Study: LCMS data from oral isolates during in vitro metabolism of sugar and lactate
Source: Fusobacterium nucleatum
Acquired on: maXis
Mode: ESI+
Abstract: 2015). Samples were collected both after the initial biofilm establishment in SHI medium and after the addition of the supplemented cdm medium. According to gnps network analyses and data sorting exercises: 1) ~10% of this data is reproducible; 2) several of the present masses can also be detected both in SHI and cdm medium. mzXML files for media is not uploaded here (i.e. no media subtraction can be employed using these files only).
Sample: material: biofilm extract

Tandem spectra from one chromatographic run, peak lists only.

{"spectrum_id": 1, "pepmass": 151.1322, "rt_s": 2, "masses": [94.0631,111.0131,116.9297,132.0011,132.0809,134.0959,135.1040,136.1078,137.1141,151.1297], "heights": [55,60,123,66,66,277,999,100,61,114]}

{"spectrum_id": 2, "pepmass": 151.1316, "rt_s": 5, "masses": [120.0813,121.0871,122.0951,134.0972,135.1042,136.1062,151.1305], "heights": [124,42,48,277,999,147,111]}

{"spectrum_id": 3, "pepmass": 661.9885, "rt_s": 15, "masses": [304.9841,387.9342,408.9511,444.1061,494.4341,501.3348,517.3600,640.9919,659.9844,661.9789], "heights": [45,44,52,55,52,40,45,43,999,198]}

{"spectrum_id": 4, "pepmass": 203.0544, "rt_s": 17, "masses": [112.0239,131.0018,147.0309,156.0342,156.9662,158.9796,172.9788,174.9759,200.9718,203.0519], "heights": [118,224,257,189,143,118,106,200,109,999]}

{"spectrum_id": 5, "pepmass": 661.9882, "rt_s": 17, "masses": [246.9736,250.0246,275.9985,290.9720,334.3604,366.3585,378.2546,454.9161,571.1071,659.9818], "heights": [100,99,99,103,91,94,110,93,99,999]}

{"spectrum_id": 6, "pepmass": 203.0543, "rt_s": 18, "masses": [110.9774,112.0283,131.0028,149.0123,154.9687,156.0341,156.9874,167.0218,200.9722,203.0519], "heights": [222,258,440,301,204,793,285,206,405,999]}

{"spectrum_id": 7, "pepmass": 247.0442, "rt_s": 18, "masses": [119.0177,147.0300,153.0267,156.0372,182.0326,191.0362,200.0427,206.0367,229.0296,247.0419], "heights": [219,242,141,195,440,516,297,163,385,999]}

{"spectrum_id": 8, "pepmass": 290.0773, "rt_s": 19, "masses": [124.9571,126.9569,128.9500,131.0193,154.9508,200.0429,212.9565,228.9674,242.9823,270.9677], "heights": [421,361,296,277,282,999,271,244,274,285]}

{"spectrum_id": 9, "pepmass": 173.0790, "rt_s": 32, "masses": [109.0755,109.9586,128.9952,132.0003,150.0104,150.9705,151.0268,155.9057,171.0860,173.0788], "heights": [259,121,101,185,300,107,127,121,92,999]}

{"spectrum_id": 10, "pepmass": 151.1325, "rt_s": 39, "masses": [90.9773,93.0744,110.0066,120.0804,132.0030,134.0957,135.1034,136.1064,138.0920,151.1296], "heights": [51,52,66,132,85,444,999,159,51,213]}

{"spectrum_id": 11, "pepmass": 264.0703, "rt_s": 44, "masses": [149.0291,150.0817,166.0038,179.0775,181.0972,189.1309,203.0792,214.1361,232.0814,247.2440], "heights": [278,170,188,165,242,227,999,196,175,211]}

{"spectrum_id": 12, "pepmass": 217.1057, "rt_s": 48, "masses": [107.0460,127.9822,174.9418,174.9882,177.0036,177.1148,181.1609,194.9712,204.1328,217.1044], "heights": [94,87,85,144,90,90,90,84,110,999]}

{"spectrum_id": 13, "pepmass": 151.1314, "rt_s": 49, "masses": [110.9751,120.0811,128.0205,131.9274,132.0022,134.0964,135.1027,136.1079,148.1170,151.1289], "heights": [80,93,83,98,94,291,999,142,87,306]}

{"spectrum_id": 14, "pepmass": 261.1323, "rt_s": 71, "masses": [96.9257,175.0050,187.1401,196.0008,201.9323,208.0470,224.9756,237.0221,242.0458,261.1294], "heights": [146,148,150,157,160,132,148,201,132,999]}

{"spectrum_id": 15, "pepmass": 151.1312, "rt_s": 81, "masses": [91.0551,106.0620,111.0087,116.0617,122.0173,132.0023,134.0964,135.1033,136.1095,151.1302], "heights": [92,83,79,98,89,227,373,999,126,303]}

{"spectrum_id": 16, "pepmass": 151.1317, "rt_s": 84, "masses": [110.0109,110.9786,117.0349,119.0719,121.0760,134.0969,135.1035,136.1077,149.1153,151.1290], "heights": [96,226,94,99,99,612,999,173,118,218]}

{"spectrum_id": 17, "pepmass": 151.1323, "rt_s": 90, "masses": [106.0640,118.0577,120.0817,122.0986,132.0027,134.0963,135.1044,136.1062,137.0882,151.1284], "heights": [94,99,93,169,218,741,999,326,110,215]}

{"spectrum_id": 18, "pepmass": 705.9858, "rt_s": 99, "masses": [99.0117,366.4265,383.9496,581.9966,602.0505,619.9589,644.0048,645.0020,648.4242,705.9861], "heights": [120,104,122,172,159,111,999,211,102,298]}

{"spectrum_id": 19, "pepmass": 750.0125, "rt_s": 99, "masses": [127.0675,130.1586,131.1592,460.0703,468.8714,549.9559,705.9701,706.0078,727.0278,750.0181], "heights": [132,999,155,128,166,123,197,134,148,139]}

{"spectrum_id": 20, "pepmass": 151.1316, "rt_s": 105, "masses": [104.0101,118.9872,123.9684,128.9861,130.0642,132.0027,134.0952,135.1031,149.0376,151.1293], "heights": [97,105,97,92,95,186,414,999,125,238]}

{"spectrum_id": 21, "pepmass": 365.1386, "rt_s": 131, "masses": [106.0374,128.9838,134.9205,203.0140,232.9251,241.0961,288.9215,299.0970,321.2129,365.1356], "heights": [139,126,124,116,118,156,122,118,126,999]}

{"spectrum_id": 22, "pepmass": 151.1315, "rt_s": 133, "masses": [91.0551,120.0763,126.9958,132.0034,133.9513,134.0957,135.1044,136.1049,148.1071,151.1313], "heights": [102,191,100,102,81,607,999,104,99,193]}

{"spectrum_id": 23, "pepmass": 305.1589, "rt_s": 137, "masses": [115.0434,174.1373,177.0169,241.1178,244.9089,246.9125,248.0897,260.1155,267.2021,305.1563], "heights": [92,104,95,101,101,88,117,124,95,999]}

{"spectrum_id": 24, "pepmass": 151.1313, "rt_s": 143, "masses": [120.0788,124.0747,132.0056,134.0112,134.0952,135.1037,136.1124,137.1138,149.0206,151.1274], "heights": [158,94,94,85,385,999,178,97,86,202]}

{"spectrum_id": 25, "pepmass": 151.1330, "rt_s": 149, "masses": [100.9580,108.9862,110.9773,120.0801,122.0811,133.9606,134.0959,135.1043,136.1094,151.1299], "heights": [138,123,148,216,144,138,311,999,273,140]}

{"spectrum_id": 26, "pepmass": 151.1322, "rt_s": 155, "masses": [106.0641,120.0827,132.0044,134.0966,135.1025,136.1078,137.1115,148.1134,149.1178,151.1308], "heights": [106,94,211,593,999,199,145,104,125,600]}

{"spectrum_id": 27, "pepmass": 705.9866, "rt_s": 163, "masses": [331.3974,388.9498,393.9307,517.9928,593.8776,602.0334,644.0108,645.0118,645.9957,705.9858], "heights": [130,142,132,157,111,371,999,339,111,359]}

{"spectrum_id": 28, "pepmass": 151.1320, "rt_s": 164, "masses": [91.0580,107.0687,128.0228,132.0042,134.0962,135.0656,135.1036,136.1075,138.0242,151.1310], "heights": [99,73,76,71,411,72,999,249,68,360]}

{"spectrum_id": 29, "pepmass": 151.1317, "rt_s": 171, "masses": [120.0250,120.0813,128.0228,132.0047,134.0958,135.1040,136.1064,137.1139,141.9897,151.1333], "heights": [104,383,149,95,353,999,104,102,164,322]}

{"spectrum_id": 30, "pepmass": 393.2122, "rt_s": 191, "masses": [149.0232,167.0337,183.9466,199.0172,244.9711,269.0824,347.0921,355.9538,360.0130,376.8041], "heights": [616,627,637,691,712,829,733,999,637,691]}

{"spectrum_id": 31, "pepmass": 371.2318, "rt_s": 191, "masses": [133.0844,143.9982,167.0826,242.9879,245.9346,328.9986,338.0108,349.0025,351.9961,366.9907], "heights": [402,379,408,379,494,396,413,999,448,396]}

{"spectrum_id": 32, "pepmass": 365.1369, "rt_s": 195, "masses": [139.0056,219.1157,286.9999,299.1911,322.0660,324.2053,341.0675,344.2283,363.3247,365.1364], "heights": [150,128,155,132,137,130,128,173,128,999]}

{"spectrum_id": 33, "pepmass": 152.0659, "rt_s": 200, "masses": [107.0728,108.0780,120.0783,122.0922,123.0880,134.0959,135.1043,136.1049,137.1117,150.1269], "heights": [69,67,170,62,65,340,662,197,53,999]}

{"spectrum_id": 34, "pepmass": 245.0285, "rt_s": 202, "masses": [105.0805,127.9778,131.0421,157.1083,178.9951,180.1231,192.1361,198.1426,230.9581,245.0276], "heights": [159,127,129,132,125,123,127,136,134,999]}

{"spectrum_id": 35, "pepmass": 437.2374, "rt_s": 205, "masses": [167.0183,174.9839,184.9576,212.9497,261.0022,301.0794,345.2260,396.0388,404.1794,437.2336], "heights": [74,87,98,85,82,69,82,73,80,999]}

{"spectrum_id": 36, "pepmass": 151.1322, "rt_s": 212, "masses": [93.0716,108.0864,120.0790,121.0859,122.0965,132.0069,134.0964,135.1042,136.1077,151.1309], "heights": [57,67,211,69,75,137,318,999,215,194]}

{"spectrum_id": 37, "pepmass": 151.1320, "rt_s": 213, "masses": [91.0571,108.0843,110.0108,118.0621,120.0800,128.0161,134.0964,135.1034,136.1029,151.1288], "heights": [66,65,78,71,136,54,445,999,82,117]}

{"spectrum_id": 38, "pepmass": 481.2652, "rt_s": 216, "masses": [184.9440,228.8729,254.8528,296.9875,411.9707,414.9977,417.2590,422.9084,461.2966,481.2589], "heights": [83,99,89,133,96,86,86,122,90,999]}

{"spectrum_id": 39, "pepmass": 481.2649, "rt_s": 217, "masses": [198.9149,266.9257,280.0501,289.9407,327.2297,347.2369,380.0331,395.4292,441.3128,481.2593], "heights": [98,55,61,73,85,76,94,66,103,999]}

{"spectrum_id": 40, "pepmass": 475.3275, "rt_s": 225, "masses": [98.9880,157.0085,188.9632,228.0968,291.1247,330.8940,344.0992,358.0937,388.9263,475.3247], "heights": [100,131,110,117,110,129,123,93,131,999]}

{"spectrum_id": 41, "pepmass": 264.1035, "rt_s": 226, "masses": [91.0495,120.0796,129.0465,138.0567,156.0947,160.0510,199.0603,199.1254,245.1283,264.1016], "heights": [103,97,65,85,65,191,114,65,80,999]}

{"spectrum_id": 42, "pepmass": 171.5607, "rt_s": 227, "masses": [103.0536,129.0517,138.0546,142.0406,146.0518,150.0098,151.0446,160.0518,162.0490,169.0573], "heights": [181,272,274,279,170,230,263,999,174,397]}

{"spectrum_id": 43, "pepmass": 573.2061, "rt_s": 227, "masses": [283.0737,284.0832,301.0823,319.0938,327.2257,329.0784,330.0875,347.0894,452.5477,527.1948], "heights": [468,236,475,816,236,999,263,716,397,292]}

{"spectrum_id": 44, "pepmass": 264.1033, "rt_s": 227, "masses": [120.0847,138.9916,150.1232,174.9912,182.9009,199.0636,221.8344,227.0341,251.1019,264.1030], "heights": [360,293,309,319,314,386,330,324,319,999]}

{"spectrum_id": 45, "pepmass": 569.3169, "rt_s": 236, "masses": [156.9487,315.8073,382.3918,403.4598,455.9862,460.4252,463.0467,490.1462,523.9763,569.3121], "heights": [99,107,112,118,108,124,107,103,99,999]}

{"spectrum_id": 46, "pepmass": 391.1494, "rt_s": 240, "masses": [147.9537,201.9976,269.9453,297.1216,311.9362,340.1790,349.0009,353.3008,359.3152,381.0427], "heights": [403,472,472,496,459,453,999,422,478,422]}

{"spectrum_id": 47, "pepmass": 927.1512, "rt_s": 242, "masses": [305.8084,306.1190,307.1212,446.4664,473.5509,486.0093,532.9941,597.4385,644.0098,808.7527], "heights": [96,999,180,69,80,69,82,76,160,81]}

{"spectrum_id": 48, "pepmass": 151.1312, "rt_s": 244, "masses": [91.0514,92.0263,103.0585,104.0630,120.0784,131.0741,134.0961,135.1033,136.1067,151.1301], "heights": [65,71,70,60,155,60,384,999,268,284]}

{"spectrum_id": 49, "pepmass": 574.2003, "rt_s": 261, "masses": [323.9422,327.2479,347.1036,388.0361,416.9017,514.2343,523.7214,535.5700,572.0444,574.1967], "heights": [140,136,126,115,118,144,223,150,191,999]}

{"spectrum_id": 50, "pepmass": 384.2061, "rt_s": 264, "masses": [272.8763,301.9090,332.2217,333.0044,341.0215,342.0131,355.9497,359.0096,379.2228,384.2041], "heights": [124,126,124,126,130,130,119,144,117,999]}

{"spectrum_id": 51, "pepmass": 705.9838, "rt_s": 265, "masses": [256.9957,532.8424,540.0284,562.9372,569.9805,572.5444,581.9927,622.0303,644.0079,645.0080], "heights": [116,121,123,116,116,137,125,267,999,216]}

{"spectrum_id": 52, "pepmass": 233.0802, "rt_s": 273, "masses": [95.9232,137.9892,163.9848,176.9905,179.0004,179.9496,183.1082,191.1251,194.9825,233.0781], "heights": [151,178,190,151,167,149,149,169,149,999]}

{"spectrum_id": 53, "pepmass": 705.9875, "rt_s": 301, "masses": [259.9777,285.8482,457.9561,472.9446,501.1387,563.5179,621.4819,644.0096,645.0153,705.9785], "heights": [130,134,245,134,136,215,132,999,249,134]}

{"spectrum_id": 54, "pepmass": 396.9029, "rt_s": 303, "masses": [167.9920,247.9249,247.9765,249.9214,256.8999,257.9197,259.9194,299.9859,394.9545,396.9019], "heights": [177,999,170,488,145,304,188,166,207,634]}

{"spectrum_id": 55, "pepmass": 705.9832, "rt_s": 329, "masses": [287.1385,339.0128,541.2640,578.3354,602.0170,609.9416,644.0044,644.9485,645.0150,705.9733], "heights": [146,146,163,186,237,155,999,179,155,289]}

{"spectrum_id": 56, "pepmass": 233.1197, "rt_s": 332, "masses": [110.0172,128.9547,130.9967,151.0323,152.0355,158.9302,168.0747,190.9520,195.1133,219.0188], "heights": [149,168,187,999,357,180,234,171,158,180]}

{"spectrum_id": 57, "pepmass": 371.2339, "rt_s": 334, "masses": [100.9700,171.9514,172.9812,229.9159,254.9197,270.9336,294.1035,348.6502,369.0223,369.1445], "heights": [776,712,776,999,840,755,787,946,797,861]}

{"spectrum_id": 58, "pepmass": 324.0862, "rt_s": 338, "masses": [111.0864,136.0186,157.0972,158.0983,193.9723,194.0087,237.0135,257.0020,285.2761,324.0815], "heights": [136,116,999,299,112,156,199,107,102,277]}

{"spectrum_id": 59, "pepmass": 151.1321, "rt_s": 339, "masses": [106.0646,107.0707,120.0806,121.0815,128.9252,132.0025,134.0959,135.1042,136.1074,151.1307], "heights": [52,56,112,61,42,55,260,999,73,289]}

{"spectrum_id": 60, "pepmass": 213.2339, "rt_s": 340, "masses": [98.0576,103.0322,130.1552,137.1117,155.0770,167.0638,170.0101,194.1276,211.1442,213.2304], "heights": [163,139,144,131,168,159,131,135,496,999]}
